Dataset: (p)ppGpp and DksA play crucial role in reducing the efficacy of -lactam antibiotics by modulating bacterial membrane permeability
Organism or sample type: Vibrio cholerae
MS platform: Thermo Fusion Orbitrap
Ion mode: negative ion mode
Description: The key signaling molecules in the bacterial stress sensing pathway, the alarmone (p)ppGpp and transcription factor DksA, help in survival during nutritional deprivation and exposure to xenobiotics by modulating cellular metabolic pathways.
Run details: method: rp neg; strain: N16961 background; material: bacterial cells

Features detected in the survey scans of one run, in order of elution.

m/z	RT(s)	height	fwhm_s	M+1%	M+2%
159.8600	51	6.8e3	9	-	-
279.7673	51	6.3e3	11	-	-
327.0100	51	5.3e3	34	-	-
128.8779	51	4.9e3	7	-	-
138.8898	51	4.4e3	21	-	-
104.9537	53	3.1e4	14	-	-
122.8940	53	2.1e4	14	-	-
371.0920	53	1.8e4	7	-	-
276.9885	53	1.7e4	44	-	-
799.2365	53	1.1e4	7	-	-
168.9489	53	1.1e4	16	-	-
182.8966	53	8.6e3	27	-	-
166.9243	53	7.9e3	27	-	-
193.0354	53	6.5e3	19	-	-
261.8733	54	3.6e4	9	-	-
212.9548	54	3.3e4	11	-	-
180.8996	54	2.9e4	39	-	-
177.9126	54	2.7e4	14	-	-
224.9107	54	2.6e4	12	-	-
230.9912	54	2.3e4	11	-	-
255.8839	54	2.1e4	11	-	-
164.9272	54	1.9e4	34	-	-
290.9940	54	1.8e4	9	-	-
304.9918	54	1.7e4	9	-	-
445.0215	54	1.6e4	9	-	-
177.8447	54	1.3e4	18	-	-
399.0464	54	1.0e4	39	-	-
373.9956	54	7.8e3	9	-	-
342.9372	54	7.2e3	9	-	-
467.0036	54	4.0e3	7	-	-
258.8191	56	1.9e4	16	-	-
253.8269	56	1.7e4	19	-	-
256.8221	56	1.5e4	21	-	-
252.9638	56	1.1e4	11	-	-
261.8134	56	1.1e4	14	-	-
133.4231	56	1.0e4	7	-	-
132.6067	56	9.3e3	7	-	-
274.9553	56	9.1e3	11	-	-
289.8904	56	6.6e3	18	-	-
226.9061	56	5.4e3	7	-	-
138.8914	56	5.4e3	16	-	-
439.9063	56	4.9e3	9	-	-
620.0538	56	4.7e3	46	-	-
280.9424	56	4.7e3	9	-	-
310.9999	58	3.3e4	11	-	-
341.9293	58	2.4e4	11	-	-
216.9667	58	2.4e4	11	-	-
272.9322	58	2.1e4	12	-	-
103.9201	58	1.6e4	42	-	-
368.9996	58	1.4e4	39	-	-
215.9368	58	1.2e4	9	-	-
133.0325	58	1.1e4	11	-	-
475.9510	58	9.4e3	9	-	-
229.9359	58	8.9e3	9	-	-
408.9769	58	8.3e3	9	-	-
497.9329	58	7.9e3	7	-	-
344.9376	58	7.9e3	7	-	-
284.9543	58	7.4e3	11	-	-
295.9243	58	6.2e3	9	-	-
270.9654	58	6.2e3	9	-	-
260.8161	58	6.1e3	19	-	-
252.9603	58	5.5e3	9	-	-
154.9961	58	5.1e3	7	-	-
234.9396	60	3.1e4	11	-	-
202.9778	60	2.7e4	11	-	-
457.0503	60	2.5e4	12	-	-
72.9929	60	2.5e4	163	-	-
299.9191	60	2.5e4	18	-	-
133.0333	60	1.8e4	7	-	-
227.9369	60	1.7e4	11	-	-
281.9138	60	1.7e4	11	-	-
320.9553	60	1.5e4	11	-	-
255.9290	60	1.3e4	11	-	-
236.9349	60	1.3e4	11	-	-
283.9028	60	1.2e4	11	-	-
273.9424	60	1.2e4	11	-	-
239.9739	60	1.2e4	11	-	-
300.9267	60	1.2e4	11	-	-
174.9828	60	1.1e4	9	-	-
248.9219	60	1.1e4	57	-	-
340.9932	60	1.0e4	37	-	-
133.0291	60	8.5e3	9	-	-
367.9063	60	6.7e3	12	-	-
238.9577	60	5.2e3	9	-	-
88.0119	60	3.9e3	21	-	-
217.0831	62	2.5e4	9	-	-
99.9256	62	1.2e4	136	-	-
391.0162	62	1.1e4	11	-	-
290.9713	62	6.3e3	11	-	-
222.9973	62	3.4e3	11	-	-
145.0141	63	2.2e4	16	-	-
482.1871	63	2.1e4	7	-	-
68.9956	63	1.4e4	7	-	-
232.9319	63	1.2e4	55	-	-
124.9913	63	7.2e3	7	-	-
827.2681	63	4.8e3	7	-	-
124.0402	63	3.9e3	12	-	-
164.9570	65	3.4e4	39	-	-
260.9943	65	2.4e4	9	-	-
241.8922	65	2.1e4	46	-	-
136.8630	65	1.3e4	41	-	-
262.0021	65	1.3e4	7	-	-
102.9486	65	1.2e4	177	-	-
337.0558	65	1.2e4	9	-	-
91.0135	65	1.0e4	19	-	-
245.1144	65	9.5e3	9	-	-
306.9998	65	8.8e3	7	-	-
297.0705	65	7.8e3	12	-	-
262.9119	65	7.0e3	53	-	-
78.9857	65	6.7e3	7	-	-
291.8746	65	4.2e3	44	-	-
226.9276	65	3.5e3	12	-	-
116.0351	67	3.0e4	177	-	-
482.1023	67	2.9e4	7	-	-
134.8647	67	2.7e4	46	-	-
189.9315	67	1.4e4	94	-	-
536.8230	67	1.3e4	42	-	-
391.9005	67	1.2e4	51	-	-
362.8756	67	9.7e3	97	-	-
320.8645	67	9.5e3	48	-	-
264.0026	67	8.3e3	7	-	-
170.8332	67	6.9e3	14	-	-
148.9496	67	6.6e3	28	-	-
297.8273	67	5.8e3	14	-	-
343.8673	67	4.3e3	12	-	-
171.1026	67	3.6e3	27	-	-
242.0784	69	3.4e4	11	-	-
288.0839	69	2.3e4	11	-	-
306.0499	69	2.0e4	9	-	-
490.8175	69	1.3e4	48	-	-
251.0774	69	9.2e3	19	-	-
165.0226	69	7.6e3	7	-	-
181.9471	69	7.4e3	27	-	-
404.0146	69	7.1e3	14	-	-
91.0126	69	6.6e3	18	-	-
232.9446	69	6.6e3	44	-	-
278.0551	69	5.8e3	19	-	-
149.0243	69	4.4e3	18	-	-
248.8872	69	3.9e3	9	-	-
170.9445	69	3.1e3	12	-	-
414.0435	70	3.2e4	16	-	-
286.0171	70	2.8e4	7	-	-
186.0188	70	2.4e4	7	-	-
221.9469	70	2.2e4	35	-	-
348.8593	70	1.8e4	55	-	-
371.0920	70	1.3e4	11	-	-
199.8994	70	1.2e4	58	-	-
340.9702	70	1.0e4	7	-	-
187.0724	70	1.0e4	9	-	-
444.9730	70	9.4e3	14	44	-
235.0199	70	9.1e3	7	-	-
102.9333	70	8.0e3	88	-	-
291.0835	70	7.2e3	7	-	-
309.8797	70	6.9e3	50	-	-
431.0336	70	6.2e3	12	-	-
439.0965	70	6.2e3	18	-	-
369.0219	70	5.8e3	19	-	-
211.9180	70	3.6e3	23	-	-
444.0330	70	3.3e3	11	-	-
165.8943	70	3.1e3	9	-	-
264.0727	72	2.7e4	16	-	-
258.9509	72	2.3e4	9	-	-
100.9334	72	2.0e4	71	-	-
112.0168	72	1.8e4	7	-	-
196.0476	72	1.8e4	7	-	-
179.0073	72	1.8e4	7	-	-
259.0406	72	1.4e4	9	-	-
256.9505	72	1.4e4	7	-	-
151.0390	72	1.4e4	7	-	-
365.9893	72	1.2e4	9	-	-
212.9451	72	1.2e4	7	-	-
208.0008	72	1.1e4	7	-	-
219.0511	72	1.0e4	12	-	-
297.9536	72	1.0e4	7	-	-
396.0815	72	9.3e3	27	-	-
219.8627	72	9.3e3	19	-	-
146.9965	72	8.7e3	7	-	-
275.9883	72	7.7e3	7	-	-
189.0517	72	5.0e3	9	-	-
168.9785	72	4.4e3	7	-	-
482.0308	72	4.3e3	14	-	-
409.0516	72	4.2e3	12	-	-
163.9134	72	3.7e3	16	-	-
179.9027	72	3.5e3	12	-	-
257.0435	74	3.2e4	9	-	-
149.0454	74	1.7e4	14	-	-
260.9462	74	1.0e4	7	-	-
171.0298	74	6.6e3	11	-	-
284.0625	74	6.5e3	9	-	-
116.9207	74	5.7e3	41	-	-
346.0107	74	5.1e3	12	-	-
378.0711	74	4.9e3	16	-	-
511.7924	74	4.5e3	16	-	-
106.9435	74	3.8e3	21	-	-
159.8938	74	3.5e3	16	-	-
188.9492	76	2.0e4	7	-	-
223.9181	76	2.0e4	7	-	-
204.9934	76	1.7e4	9	-	-
283.9294	76	1.5e4	7	-	-
301.9346	76	1.1e4	7	-	-
190.9496	76	1.1e4	7	-	-
171.9468	76	7.8e3	7	-	-
554.8336	76	6.8e3	53	-	-
311.8520	76	5.7e3	81	-	-
135.0297	76	4.3e3	12	-	-
124.8910	76	3.7e3	9	-	-
159.8600	76	3.4e3	16	-	-
328.0587	77	3.1e4	14	-	-
146.9829	77	3.0e4	9	-	-
215.8863	77	2.5e4	9	-	-
218.9824	77	1.8e4	7	-	-
91.0138	77	1.5e4	23	-	-
229.9525	77	1.2e4	7	-	-
114.0195	77	6.3e3	50	-	-
224.9994	77	6.0e3	7	-	-
168.8362	77	4.4e3	44	-	-
334.8804	77	3.6e3	9	-	-
196.8849	77	3.1e3	16	-	-
216.0313	79	2.0e4	7	-	-
234.0620	79	1.9e4	18	-	-
248.0970	79	1.2e4	14	-	-
700.0776	79	9.5e3	21	-	-
148.0436	81	3.3e4	11	-	-
134.8659	81	1.8e4	42	-	-
292.9664	81	1.7e4	7	-	-
308.0725	81	1.3e4	12	-	-
293.9742	81	1.3e4	7	-	-
261.8511	81	1.1e4	81	-	-
191.8550	81	1.0e4	32	-	-
175.0441	81	8.8e3	14	-	-
377.8440	81	7.4e3	55	-	-
186.8976	81	5.7e3	83	-	-
160.8436	81	4.0e3	9	-	-
158.8466	81	3.8e3	25	-	-
307.0801	83	3.2e4	14	-	-
179.9829	83	3.0e4	7	-	-
137.0355	83	2.8e4	14	-	-
315.8335	83	1.4e4	90	-	-
308.0989	83	1.2e4	12	-	-
208.9346	83	1.1e4	96	-	-
123.0086	83	7.9e3	65	-	-
244.8847	83	4.9e3	62	-	-
267.9552	85	2.8e4	9	-	-
284.9579	85	2.7e4	9	-	-
257.9998	85	2.4e4	9	-	-
294.8922	85	2.3e4	7	-	-
215.0173	85	2.3e4	11	-	-
269.9556	85	2.3e4	9	-	-
302.9240	85	2.2e4	7	-	-
251.9828	85	2.1e4	9	-	-
216.8771	85	1.8e4	27	-	-
256.0045	85	1.7e4	7	-	-
333.9819	85	1.7e4	9	-	-
380.9403	85	1.6e4	7	-	-
308.9584	85	1.5e4	7	-	-
352.9065	85	1.5e4	7	-	-
283.9994	85	1.5e4	9	-	-
250.9531	85	1.4e4	7	-	-
286.8606	85	1.3e4	9	-	-
303.9359	85	1.2e4	9	-	-
166.0509	85	1.2e4	12	-	-
362.9354	85	1.2e4	9	-	-
181.9804	85	1.2e4	9	-	-
232.0076	85	1.2e4	9	-	-
247.8975	85	1.2e4	7	-	-
198.9364	85	1.1e4	150	-	-
274.9166	85	1.1e4	9	-	-
240.9240	85	1.1e4	7	-	-
271.9511	85	1.1e4	7	-	-
221.9501	85	1.0e4	7	-	-
335.9427	85	1.0e4	7	-	-
242.8876	85	1.0e4	55	-	-
224.9088	85	9.8e3	25	-	-
319.9703	85	9.0e3	9	-	-
195.9679	85	8.8e3	74	-	-
325.9871	85	8.7e3	7	-	-
249.8946	85	8.3e3	7	-	-
236.0052	85	7.4e3	7	-	-
199.8869	85	7.3e3	62	-	-
159.8786	85	7.2e3	50	-	-
305.9869	85	6.1e3	7	-	-
337.9431	85	6.0e3	7	-	-
384.0329	85	5.4e3	14	-	-
143.8650	85	5.3e3	50	-	-
214.8926	85	4.8e3	81	-	-
305.9314	85	4.7e3	7	-	-
287.1362	85	3.3e3	9	-	-
236.9994	86	1.4e4	11	-	-
246.9549	86	9.5e3	11	-	-
141.8680	86	9.3e3	28	-	-
234.8558	86	7.2e3	51	-	-
284.8383	86	5.6e3	18	-	-
85.0293	86	5.1e3	42	-	-
220.8452	86	3.9e3	18	-	-
191.9288	86	2.7e3	11	-	-
245.9470	88	2.3e4	12	-	-
260.9165	88	1.3e4	87	-	-
185.8656	88	7.7e3	42	-	-
237.9078	88	5.8e3	166	-	-
223.9021	88	4.8e3	41	-	-
124.0402	88	4.0e3	9	-	-
218.0671	88	3.7e3	12	-	-
181.9175	88	3.2e3	12	-	-
148.9187	90	1.8e4	78	-	-
307.8562	90	1.8e4	104	-	-
197.8898	90	1.6e4	71	-	-
150.9827	90	1.4e4	50	-	-
203.9366	90	1.4e4	117	-	-
91.0141	90	1.3e4	19	-	-
173.9261	90	1.2e4	166	-	-
156.0301	90	8.6e3	19	-	-
184.9159	90	8.3e3	51	-	-
282.8413	90	7.6e3	27	-	-
170.8332	90	7.0e3	23	-	-
159.8937	90	5.7e3	90	-	-
162.8933	90	5.5e3	106	-	-
161.8756	90	4.9e3	25	-	-
128.8779	90	4.9e3	12	-	-
136.8617	90	4.4e3	46	-	-
163.9135	90	4.3e3	12	-	-
111.0086	92	3.4e4	9	-	-
194.9243	92	2.2e4	90	-	-
280.9893	92	1.4e4	14	-	-
209.9190	92	1.3e4	81	-	-
148.9389	92	7.2e3	88	-	-
246.8645	92	6.1e3	62	-	-
287.9416	92	5.4e3	12	-	-
396.8913	92	4.6e3	14	-	-
104.9286	92	3.4e3	37	-	-
209.9269	92	3.0e3	18	-	-
245.8949	93	2.7e4	12	-	-
241.8991	93	1.5e4	27	-	-
216.8804	93	1.4e4	27	-	-
143.9353	93	1.2e4	150	-	-
129.9362	93	9.9e3	30	-	-
237.9304	93	9.8e3	173	-	-
163.9287	93	6.4e3	172	-	-
218.8761	93	5.2e3	12	-	-
292.9451	93	4.7e3	7	-	-
159.8867	93	4.3e3	12	-	-
177.8447	93	3.7e3	25	-	-
324.8588	93	3.7e3	9	-	-
369.8440	93	3.6e3	25	-	-
348.9768	93	3.4e3	11	-	-
165.8439	93	3.1e3	11	-	-
352.8538	95	2.9e4	88	-	-
259.0073	95	2.3e4	12	-	-
284.0625	95	1.5e4	12	-	-
309.8565	95	1.3e4	48	-	-
90.9954	95	1.0e4	41	-	-
142.9984	95	9.6e3	7	-	-
319.9838	95	9.5e3	12	-	-
123.9463	95	9.2e3	179	-	-
328.9039	95	9.0e3	62	-	-
275.9975	95	8.6e3	12	-	-
199.9413	95	7.3e3	12	-	-
228.9047	95	6.9e3	25	-	-
443.8310	95	6.3e3	19	-	-
118.9326	95	4.9e3	113	-	-
297.9794	95	4.2e3	14	-	-
165.8943	95	4.1e3	9	-	-
194.8557	95	3.8e3	12	-	-
193.0353	95	2.9e3	18	-	-
161.0454	97	3.6e4	12	-	-
257.0435	97	2.6e4	11	-	-
169.0118	97	1.8e4	27	-	-
226.9092	97	1.6e4	16	-	-
357.9243	97	1.5e4	14	-	-
213.0017	97	1.3e4	14	-	-
173.0090	97	1.1e4	12	-	-
130.0508	97	1.0e4	182	-	-
323.9004	97	1.0e4	140	-	-
279.9080	97	8.6e3	12	-	-
248.9785	97	7.8e3	11	-	-
182.9193	97	7.0e3	14	-	-
91.2347	97	6.6e3	11	-	-
274.9724	97	5.3e3	9	-	-
345.9316	97	5.2e3	9	-	-
290.9449	97	5.2e3	11	-	-
211.9145	97	5.0e3	78	-	-
203.0561	97	4.7e3	7	-	-
488.8287	97	4.7e3	12	-	-
186.0020	97	4.3e3	23	-	-
141.0556	97	4.1e3	11	-	-
196.9218	97	3.9e3	21	-	-
377.0055	97	3.7e3	18	-	-
304.8695	97	3.4e3	19	-	-
248.8873	97	3.2e3	18	-	-
250.9209	97	3.2e3	14	-	-
324.8463	97	3.1e3	12	-	-
161.8940	97	3.0e3	18	-	-
306.9193	97	2.6e3	9	-	-
179.9362	99	2.4e4	170	-	-
163.9413	99	2.1e4	172	-	-
118.9267	99	1.6e4	138	-	-
149.0454	99	1.5e4	14	-	-
187.8735	99	1.2e4	55	-	-
245.1144	99	1.2e4	12	-	-
143.0348	99	1.0e4	27	-	-
259.0406	99	8.3e3	11	-	-
